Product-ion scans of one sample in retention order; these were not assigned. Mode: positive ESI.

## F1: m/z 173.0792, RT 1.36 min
"84.9597","100"
"173.0808","34"
"125.9901","26"
"150.0117","17"
"131.9309","17"
"143.9968","12"
"126.9365","9"
"126.9879","8"
"155.9773","8"
"149.9384","7"
"102.9716","7"
"138.9507","7"
"144.0480","7"
"165.0091","6"
"136.9083","6"
"113.9456","6"
"163.0231","6"
"85.9615","6"
"123.9672","6"
"141.9602","6"
"110.0092","5"
"128.1071","5"
"151.0145","5"
"154.9749","5"
"100.9498","5"
"137.9107","5"
"146.9973","4"
"88.9546","4"

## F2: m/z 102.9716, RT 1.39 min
"84.9602","100"
"79.0192","25"
"97.0305","24"
"84.9364","8"
"91.0256","8"
"85.0629","8"

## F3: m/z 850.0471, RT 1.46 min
"808.0035","100"
"809.0009","16"
"675.9727","12"
"175.9878","11"
"563.9704","10"
"850.0568","9"
"359.9567","8"
"806.9841","7"
"143.9943","7"
"346.9772","6"
"247.9307","6"
"422.0224","6"
"475.8161","6"
"227.9252","6"
"543.8699","5"
"253.8867","5"
"257.9339","5"
"210.9211","5"
"368.7062","5"
"463.6784","5"
"622.0335","5"
"295.9362","5"
"300.9346","5"
"622.3158","5"
"813.0214","5"
"460.9839","5"
"813.8652","5"
"475.4280","4"

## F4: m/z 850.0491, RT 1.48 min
"807.9965","100"
"809.0013","28"
"850.0408","26"
"236.9595","14"
"675.9841","10"
"234.9665","9"
"248.9239","9"
"359.9453","9"
"175.9864","8"
"266.9169","8"
"224.0883","7"
"370.8939","7"
"156.0078","7"
"183.9549","7"
"471.9702","7"
"372.0109","6"
"206.9935","6"
"694.7072","6"
"808.3242","6"
"244.9806","6"
"452.9444","6"
"740.9876","6"
"235.0227","5"
"245.9527","5"
"563.9628","5"
"197.0505","5"
"225.9229","5"
"228.9109","5"

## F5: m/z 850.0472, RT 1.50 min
"807.9993","100"
"809.0107","16"
"850.0349","13"
"245.9332","12"
"675.9875","6"
"586.6306","5"
"359.9363","4"
"319.9385","4"
"336.8406","4"
"715.0082","4"
"299.9230","4"
"671.6438","4"
"183.9655","4"
"224.9175","4"
"238.9573","4"
"568.7917","4"
"507.6906","4"
"228.9155","4"
"287.9991","4"
"490.8156","4"
"584.8718","4"
"429.9462","3"
"502.9168","3"
"246.9234","3"
"431.9309","3"
"564.6735","3"
"176.9142","3"
"301.0936","3"

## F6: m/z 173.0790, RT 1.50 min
"84.9602","100"
"149.9482","20"
"144.9494","19"
"144.0000","14"
"125.9888","14"
"146.9910","12"
"109.9585","11"
"154.9330","11"
"115.0422","11"
"154.9667","11"
"114.0385","10"
"102.9768","10"
"151.9358","9"
"116.9528","9"
"153.9498","9"
"126.9362","8"
"126.9986","8"
"155.9764","8"
"109.0500","7"
"156.0177","7"
"85.9641","7"
"166.9740","7"
"83.9312","6"
"93.0687","6"
"108.9679","6"
"173.0820","6"
"131.9279","5"
"155.0725","5"

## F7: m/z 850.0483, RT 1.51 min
"807.9995","100"
"850.0548","38"
"809.0084","28"
"245.9367","9"
"655.9854","8"
"225.9320","7"
"317.9485","6"
"809.9899","6"
"713.0825","6"
"229.9239","5"
"543.9570","5"
"248.9316","5"
"449.8673","5"
"175.9905","4"
"393.8905","4"
"421.6901","4"
"694.3584","4"
"167.9614","4"
"227.0882","4"
"446.6909","4"
"692.8454","4"
"767.9218","4"
"572.8964","4"
"391.9392","4"
"191.0872","3"
"808.4947","3"
"544.9644","3"
"230.9240","3"

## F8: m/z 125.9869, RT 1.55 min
"84.9608","100"
"102.9699","11"
"80.9920","6"
"88.9351","5"
"104.0249","3"
"99.0051","3"
"108.9298","3"
"120.9720","3"
"84.0458","3"
"97.0066","3"
"98.9469","3"

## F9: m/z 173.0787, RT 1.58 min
"84.9612","100"
"173.0794","50"
"130.9675","21"
"155.9787","19"
"167.9596","19"
"109.9920","13"
"102.9463","13"
"137.9627","12"
"135.0289","12"
"125.9873","11"
"79.0197","11"
"89.0609","11"
"154.0524","11"
"154.9278","11"
"170.9613","11"
"115.0411","10"
"126.9407","10"
"128.0711","10"
"135.9706","10"
"144.9665","10"
"145.0006","10"
"113.9401","10"
"149.9608","10"
"137.1008","9"
"143.9987","9"
"130.9388","8"
"128.9882","8"
"131.9291","8"

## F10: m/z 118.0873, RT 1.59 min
"118.0876","100"
"99.0465","6"
"89.0603","4"
"90.9493","2"

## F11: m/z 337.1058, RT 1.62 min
"337.1073","100"
"247.0554","20"
"309.8548","19"
"182.8630","18"
"269.0855","16"
"250.8595","16"
"281.9828","16"
"162.0035","16"
"84.9600","15"
"220.8913","14"
"177.0897","14"
"331.2113","13"
"245.0686","13"
"244.9524","13"
"280.9868","13"
"174.9022","12"
"278.2151","12"
"218.8722","12"
"127.8889","11"
"219.0181","11"
"313.9106","11"
"315.0565","11"
"141.0299","11"
"172.9553","11"
"206.0385","11"
"278.0517","11"
"151.0064","10"
"281.0217","10"

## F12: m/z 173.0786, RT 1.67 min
"84.9608","100"
"173.0812","61"
"146.9430","23"
"125.9871","18"
"109.9604","16"
"131.9298","15"
"143.9966","15"
"133.9378","12"
"153.9480","12"
"100.9395","10"
"83.9767","10"
"152.9697","10"
"126.9366","9"
"113.9421","8"
"124.9545","8"
"149.0124","8"
"98.9371","8"
"127.0342","8"
"89.0228","7"
"96.9968","7"
"115.0373","7"
"154.9676","7"
"86.9417","7"
"132.0027","7"
"128.9354","7"
"132.9014","6"
"128.9763","6"
"82.9264","5"

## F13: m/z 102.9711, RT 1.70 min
"84.9607","100"
"97.0294","19"
"79.0205","13"
"85.0316","9"
"85.9622","7"
"88.0225","6"

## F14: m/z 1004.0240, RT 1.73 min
"943.9959","100"
"944.9738","27"
"873.8152","10"
"406.9300","9"
"807.9084","8"
"849.5875","8"
"379.2779","7"
"1001.8914","7"
"84.9598","7"
"807.8255","7"
"318.0381","6"
"545.9028","6"
"904.6458","6"
"434.7976","6"
"1001.9597","6"
"492.7592","5"
"396.7067","5"
"873.6389","4"
"944.1355","4"
"1000.9771","4"
"365.9177","4"
"250.9154","4"
"320.6533","4"
"862.9482","3"
"800.7385","3"
"319.7478","3"
"322.0462","2"

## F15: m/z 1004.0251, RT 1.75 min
"943.9948","100"
"944.9935","39"
"943.8812","14"
"684.6124","12"
"845.6348","11"
"701.1249","11"
"84.0797","10"
"945.9798","10"
"83.0222","10"
"386.3962","10"
"609.9240","9"
"790.0349","9"
"403.3228","8"
"467.7880","8"
"877.8515","8"
"681.7382","8"
"880.8798","8"
"747.9910","7"
"827.6725","7"
"477.9073","7"
"815.1628","6"
"634.7472","6"
"814.9304","6"
"945.4332","6"
"348.8450","5"
"677.9710","5"
"774.7401","5"
"888.8334","5"

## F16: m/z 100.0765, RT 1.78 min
"100.0771","100"
"80.9979","10"

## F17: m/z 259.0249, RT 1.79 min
"223.0508","100"
"184.9897","41"
"131.0024","31"
"204.9955","27"
"186.9829","24"
"159.1225","24"
"238.9530","21"
"90.9632","20"
"170.9633","18"
"168.9782","17"
"149.0095","17"
"162.8941","15"
"182.9054","15"
"226.0464","15"
"167.0226","14"
"166.9778","14"
"242.0631","14"
"114.9848","12"
"115.9572","12"
"194.9558","8"
"213.1201","5"

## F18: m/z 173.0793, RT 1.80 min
"84.9615","100"
"143.9984","32"
"125.9885","11"
"164.9589","9"
"163.9662","9"
"114.9471","8"
"146.9922","8"
"150.0109","8"
"155.0202","8"
"131.9279","8"
"150.9415","7"
"130.9995","6"
"80.9334","6"
"113.9419","6"
"149.9384","6"
"165.0050","6"
"118.9281","6"
"143.9628","5"
"108.9359","5"
"89.0602","5"
"126.9491","4"
"97.9967","3"
"161.0654","3"
"154.9989","2"

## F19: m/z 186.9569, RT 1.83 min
"113.9640","100"
"163.9409","93"
"128.9515","55"
"141.9600","40"
"97.9696","39"
"159.9711","38"
"181.9532","33"
"84.9621","21"
"119.0048","17"
"103.9461","16"
"176.1136","15"
"107.0865","15"
"99.9506","14"
"135.9452","14"
"149.1313","14"
"144.9915","13"
"171.1032","13"
"121.9539","12"
"123.9463","12"
"115.9805","11"
"123.0793","11"
"88.9678","11"
"97.0675","11"
"168.9315","11"
"76.9299","10"
"178.9193","10"
"183.0168","10"
"169.0911","10"

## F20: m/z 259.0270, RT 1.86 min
"223.0479","100"
"131.0026","72"
"149.0125","42"
"202.9971","33"
"119.9389","24"
"217.9986","21"
"184.9968","20"
"236.9930","17"
"242.9213","17"
"197.9491","15"
"259.0249","15"
"166.9756","14"
"163.9798","14"
"213.9226","14"
"248.9216","14"
"161.9289","14"
"257.2581","14"
"219.9636","11"
"207.0553","10"
"241.9129","10"
"232.0042","10"
"243.2328","10"
"168.8934","9"
"89.0661","8"
"232.9371","7"
"83.0903","5"

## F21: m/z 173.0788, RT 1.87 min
"84.9613","100"
"125.9864","56"
"173.0808","41"
"126.9413","40"
"131.9299","40"
"143.9991","38"
"133.9256","27"
"128.0234","23"
"102.9721","22"
"153.9483","22"
"165.0087","19"
"152.0672","16"
"154.9993","14"
"128.9464","14"
"109.9646","13"
"83.9314","12"
"141.0390","12"
"136.9347","11"
"108.9267","11"
"146.9458","11"
"90.9055","10"
"155.0715","10"
"154.9600","10"
"100.9933","9"
"114.0941","8"
"125.9696","7"
"115.0769","5"

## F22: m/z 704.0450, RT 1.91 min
"644.0092","100"
"86.0994","15"
"645.0037","13"
"265.8988","8"
"522.8073","7"
"555.9226","7"
"339.1084","6"
"644.9630","6"
"544.4172","6"
"478.0025","5"
"478.7867","5"
"599.4737","5"
"393.9924","5"
"520.8254","5"
"353.7542","5"
"421.9632","5"
"540.2687","5"
"578.3274","5"
"310.9836","5"
"619.9559","5"
"625.2345","5"
"548.8177","4"
"646.8271","4"
"665.3110","4"
"305.7861","4"
"376.8318","4"
"558.7982","4"
"571.6854","4"

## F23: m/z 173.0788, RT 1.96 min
"84.9624","100"
"173.0773","40"
"144.9490","29"
"125.9865","28"
"143.9949","26"
"98.9422","23"
"153.9492","22"
"102.9690","20"
"157.0181","16"
"106.9916","16"
"148.9808","15"
"85.9625","14"
"86.9565","14"
"156.0438","13"
"86.9773","12"
"167.9512","12"
"128.0206","12"
"140.9557","11"
"160.9730","11"
"120.9814","11"
"109.9327","10"
"87.0321","10"
"100.9704","10"
"149.9633","9"
"152.9427","9"
"126.9771","9"
"126.9350","8"
"131.9324","8"

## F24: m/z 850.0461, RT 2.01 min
"808.0029","100"
"808.9933","29"
"850.0438","18"
"809.0402","14"
"248.9193","13"
"245.9350","12"
"319.9293","11"
"256.9647","10"
"175.9890","9"
"225.9279","9"
"431.9406","9"
"355.9510","8"
"412.9258","8"
"322.7325","7"
"328.9866","7"
"643.7606","7"
"290.9360","6"
"471.9682","6"
"531.1298","6"
"227.9283","6"
"495.1382","6"
"757.9613","6"
"809.9882","6"
"682.7300","5"
"232.9220","5"
"297.9336","5"
"782.7999","5"
"250.9003","5"

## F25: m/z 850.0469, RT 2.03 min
"808.0037","100"
"850.0361","24"
"675.9902","18"
"809.0096","15"
"266.9286","12"
"563.9681","12"
"357.9479","12"
"175.9887","11"
"622.0238","10"
"807.9325","9"
"236.9602","9"
"245.9371","8"
"233.0774","7"
"340.9066","7"
"655.9666","6"
"527.7742","6"
"228.9153","5"
"513.4664","5"
"319.9377","5"
"677.4715","5"
"216.9733","5"
"656.9814","5"
"200.9555","5"
"196.9215","4"
"320.9217","4"
"339.9389","4"
"765.9728","4"
"216.9560","4"

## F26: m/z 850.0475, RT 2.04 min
"808.0008","100"
"850.0480","15"
"245.9316","13"
"809.0024","13"
"167.9407","10"
"675.9720","9"
"227.9321","8"
"320.9248","8"
"431.9439","7"
"422.8523","7"
"246.9199","7"
"807.8998","6"
"210.9184","6"
"506.7735","5"
"389.9418","5"
"479.0045","5"
"675.4700","5"
"731.1544","5"
"235.9744","5"
"266.9115","5"
"471.8341","5"
"566.9439","5"
"676.9614","5"
"653.3259","5"
"244.9400","5"
"441.9754","5"
"808.9261","4"
"443.0542","4"

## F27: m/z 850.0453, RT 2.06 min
"807.9978","100"
"809.0212","20"
"850.0529","19"
"319.9324","14"
"675.9853","9"
"175.9886","8"
"228.9128","8"
"543.9582","7"
"248.9160","6"
"339.9477","6"
"286.9026","5"
"679.5325","5"
"591.5422","5"
"220.9706","5"
"813.9253","5"
"134.9746","5"
"708.9769","5"
"152.9969","4"
"552.0120","4"
"469.9558","4"
"698.4005","4"
"731.7584","4"
"810.0078","4"
"221.9533","4"
"228.9462","4"
"452.9438","4"
"741.0779","4"
"396.9239","4"

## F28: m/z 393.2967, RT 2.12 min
"393.3011","100"
"357.9235","25"
"181.0827","20"
"329.1682","20"
"164.9985","18"
"103.9596","16"
"177.9385","15"
"262.9013","14"
"230.9307","14"
"123.1156","12"
"354.8991","12"
"265.1056","12"
"290.9003","12"
"316.1833","12"
"270.9422","11"
"335.2014","11"
"381.1853","11"
"348.1945","10"
"226.9695","9"
"258.8976","9"
"241.9551","8"
"323.9967","8"
"309.1505","8"
"363.0069","8"
"254.8785","7"
"247.0823","6"
"225.0541","5"
"352.1973","4"

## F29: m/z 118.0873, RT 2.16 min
"118.0872","100"
"80.9437","4"
"114.9499","3"
"82.0003","3"
"104.9550","3"
"90.9500","2"

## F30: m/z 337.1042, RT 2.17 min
"337.1077","100"
"83.0864","17"
"226.8879","16"
"229.8826","16"
"233.0745","16"
"303.8470","14"
"232.9333","13"
"179.0037","12"
"276.9282","12"
"317.1401","11"
"236.8806","11"
"251.0458","11"
"192.9427","10"
"200.8586","10"
"224.9061","10"
"250.9628","10"
"315.1979","10"
"244.9986","9"
"204.9978","9"
"140.9217","8"
"282.0194","8"
"322.1413","8"
"184.8642","7"
"242.8915","7"
"292.9600","7"
"309.8923","6"
"126.9515","6"
"332.8608","5"

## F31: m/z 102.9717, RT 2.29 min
"84.9598","100"
"88.0264","24"
"85.0287","16"
"75.0263","15"
"102.9704","9"

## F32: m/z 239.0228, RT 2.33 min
"239.0231","100"
"191.9691","47"
"164.9868","37"
"112.0300","34"
"196.9216","31"
"211.9410","29"
"214.9302","28"
"179.9737","25"
"181.0883","24"
"163.9412","24"
"123.0832","17"
"174.9957","17"
"209.9527","16"
"105.0346","16"
"177.9922","16"
"196.0185","16"
"95.0875","16"
"193.0039","15"
"221.0314","15"
"221.9403","14"
"181.9934","13"
"187.7896","12"
"175.0261","12"
"145.9322","11"
"228.1185","11"
"179.0006","10"
"216.9748","10"
"226.9964","10"

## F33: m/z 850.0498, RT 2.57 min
"807.9950","100"
"809.0060","20"
"850.0483","17"
"319.9346","10"
"451.9545","9"
"543.9596","8"
"320.9205","8"
"245.9356","8"
"675.9800","8"
"227.9118","7"
"246.9271","7"
"299.9289","7"
"173.9930","6"
"716.8477","6"
"810.0138","6"
"347.9874","6"
"346.9317","5"
"525.7614","5"
"695.9699","5"
"149.9502","5"
"225.9884","5"
"564.9332","5"
"177.9830","5"
"461.2770","5"
"317.9329","4"
"251.9687","4"
"553.0244","4"
"339.7774","4"

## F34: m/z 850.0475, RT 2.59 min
"808.0005","100"
"808.9991","27"
"850.0485","26"
"227.9256","10"
"167.9420","8"
"445.9516","7"
"594.8411","7"
"348.9214","6"
"696.0026","6"
"779.2131","6"
"810.0115","6"
"224.9800","6"
"465.8926","6"
"564.8231","6"
"227.0124","6"
"715.8580","6"
"184.9665","6"
"226.8562","6"
"339.9419","6"
"626.6931","6"
"481.3278","5"
"655.9597","5"
"676.9167","5"
"495.9599","5"
"690.7378","5"
"543.9578","5"
"83.0206","5"
"372.9979","5"

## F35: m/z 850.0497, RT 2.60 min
"808.0041","100"
"850.0529","25"
"809.0110","16"
"185.9478","8"
"521.4543","7"
"460.3381","6"
"246.9199","6"
"622.0523","5"
"732.8585","5"
"518.8080","5"
"236.9656","5"
"247.9752","5"
"266.9114","5"
"447.6921","5"
"546.8394","5"
"608.6551","5"
"315.9078","4"
"363.0836","4"
"543.9492","4"
"554.0133","4"
"595.3134","4"
"623.7771","4"
"155.9826","4"
"238.9547","4"
"453.9350","4"
"563.9602","4"
"596.9424","4"
"685.2266","4"

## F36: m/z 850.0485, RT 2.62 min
"808.0024","100"
"809.0023","42"
"850.0437","15"
"125.9983","8"
"185.9524","7"
"475.2304","7"
"248.9159","7"
"329.9664","7"
"245.9370","7"
"460.9953","7"
"622.0403","6"
"524.7088","6"
"776.9030","6"
"233.0683","5"
"359.0203","5"
"184.9610","5"
"676.0361","5"
"736.4589","5"
"583.4260","4"
"319.9370","4"
"638.6575","4"
"810.0135","4"
"441.8699","4"
"656.2103","4"
"714.3768","4"
"687.3334","4"
"183.9504","4"
"431.9666","4"

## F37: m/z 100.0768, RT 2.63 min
"100.0766","100"
"83.0489","11"

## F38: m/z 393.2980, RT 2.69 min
"156.9646","100"
"269.8933","100"
"352.1599","95"
"148.9456","88"
"257.9803","83"
"259.0360","81"
"173.0681","79"
"205.0361","76"
"284.1386","76"
"349.0920","76"
"99.9506","74"
"371.1894","74"
"140.0705","71"
"328.8075","71"
"275.0269","69"
"326.9638","64"
"320.9051","62"
"337.0984","62"
"370.2117","62"
"206.9536","60"
"348.1892","60"
"286.8719","57"
"347.9358","57"
"365.1767","57"
"300.8221","55"
"242.9108","52"
"311.1743","50"
"384.9966","48"

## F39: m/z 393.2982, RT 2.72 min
"393.2933","100"
"280.8828","21"
"149.0207","19"
"354.3623","19"
"166.9828","17"
"347.1960","16"
"307.8679","16"
"345.9313","16"
"346.1773","16"
"381.1859","15"
"260.1935","15"
"299.9925","15"
"170.9983","14"
"128.9018","13"
"150.0229","13"
"331.2241","12"
"258.9211","11"
"370.9992","11"
"209.0234","10"
"289.9472","10"
"307.0602","10"
"338.9148","10"
"329.1757","8"
"317.8836","7"
"348.9951","7"
"213.8635","6"
"313.9359","5"

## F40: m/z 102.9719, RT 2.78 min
"88.0249","100"
"79.0192","92"
"97.0310","44"
"84.9620","16"
"99.0251","8"
"92.1247","3"

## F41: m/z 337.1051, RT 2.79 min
"337.1085","100"
"290.8932","18"
"292.8752","16"
"335.2299","16"
"267.0692","15"
"238.0151","15"
"131.0015","14"
"212.8658","14"
"255.9709","14"
"295.2987","14"
"121.0091","13"
"192.8586","12"
"257.8763","12"
"166.0531","12"
"210.8662","11"
"155.0121","11"
"312.8544","10"
"323.8364","10"
"200.0065","9"
"279.9343","9"
"263.0052","9"
"307.1111","9"
"332.9428","9"
"295.0426","8"
"208.0162","8"
"235.8474","8"
"314.8370","8"
"133.0274","8"

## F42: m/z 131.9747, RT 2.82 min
"84.9611","100"
"113.9657","29"
"102.9723","13"
"131.9744","12"
"86.0937","9"
"114.9520","8"
"106.0282","8"
"112.0300","8"
"89.9402","7"
"99.0099","7"
"93.0213","6"
"85.9641","5"
"117.9985","5"
"121.0358","5"
"130.1590","5"
"122.0189","5"
"90.9049","4"
"120.0258","4"
"113.0638","4"
"95.0141","4"
"90.9515","4"
"115.9443","4"
"102.0218","4"
"114.0321","3"
"117.0120","3"
"104.0033","3"
"125.9627","3"
"83.0522","3"

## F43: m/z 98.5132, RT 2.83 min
"87.0043","100"
"96.0097","54"
"88.0252","48"
"80.9364","16"
"95.0638","16"
"86.0089","14"
"83.0493","13"

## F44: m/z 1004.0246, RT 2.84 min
"943.9970","100"
"944.9992","25"
"922.0055","10"
"83.0262","10"
"348.9179","8"
"622.0256","8"
"594.2058","8"
"257.9163","7"
"329.9514","7"
"362.3705","7"
"410.8855","6"
"622.0597","6"
"396.4691","5"
"463.7846","5"
"651.7325","5"
"945.9793","5"
"646.7543","5"
"903.9173","5"
"567.6542","5"
"932.1813","5"
"240.8383","4"
"292.8363","4"
"257.8218","4"
"666.6805","4"
"798.2346","4"
"761.0268","4"
"324.8557","4"
"747.6807","4"

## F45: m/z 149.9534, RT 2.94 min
"105.9623","100"
"132.0051","19"
"98.0237","17"
"115.0261","16"
"122.0048","15"
"84.9593","12"
"126.0440","11"
"128.0204","10"
"90.9002","9"
"125.9951","6"
"108.9169","5"
"80.9937","4"
"125.9598","4"

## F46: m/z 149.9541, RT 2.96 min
"105.9638","100"
"132.0042","50"
"128.0531","15"
"102.9636","11"
"128.9821","11"
"146.0329","11"
"134.9418","11"
"131.9279","10"
"107.9600","9"
"87.0795","9"
"120.0449","8"
"141.0879","6"

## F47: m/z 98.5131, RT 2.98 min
"96.0109","100"
"87.0055","59"
"88.0247","27"
"78.0002","23"
"79.0194","11"
"86.0110","11"
"86.9750","10"

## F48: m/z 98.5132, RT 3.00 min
"87.0055","100"
"96.0118","93"
"78.0005","51"
"90.9517","8"

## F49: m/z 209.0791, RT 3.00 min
"209.0793","100"
"133.0321","24"
"158.9715","23"
"184.9753","23"
"125.9841","19"
"186.9660","18"
"141.9724","16"
"185.0521","15"
"139.0713","15"
"105.0175","13"
"168.9520","13"
"116.9851","13"
"181.0614","13"
"190.0178","11"
"202.0156","11"
"180.9567","10"
"131.0029","8"
"192.1040","7"
"150.9312","5"
"186.9325","4"

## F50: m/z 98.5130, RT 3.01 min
"87.0057","100"
"96.0101","22"
"78.0040","18"
"82.9949","8"
"88.0058","8"
"88.0238","7"
"95.9853","5"

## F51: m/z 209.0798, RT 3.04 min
"209.0802","100"
"84.9616","20"
"125.9863","20"
"186.9675","18"
"131.0062","14"
"133.0356","14"
"163.9334","13"
"191.1874","13"
"203.0076","12"
"143.0261","12"
"107.0695","11"
"112.9886","11"
"179.9826","11"
"124.9692","10"
"158.0421","10"
"164.9829","10"
"150.9337","9"
"165.1009","9"
"189.0341","9"
"149.0602","9"
"199.1396","9"
"144.9886","8"
"121.0605","8"
"97.0296","7"
"184.9660","7"
"167.9160","7"
"92.9473","6"
"132.9845","5"

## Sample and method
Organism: Mus musculus
Instrument: maXis 4G
Preparation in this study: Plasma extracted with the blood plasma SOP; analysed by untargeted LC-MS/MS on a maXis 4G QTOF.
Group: germ-free mouse
Dataset: Nobel twin study blood plasma
Keywords: blood, serum, twins, NAFLD, Cirrhosis
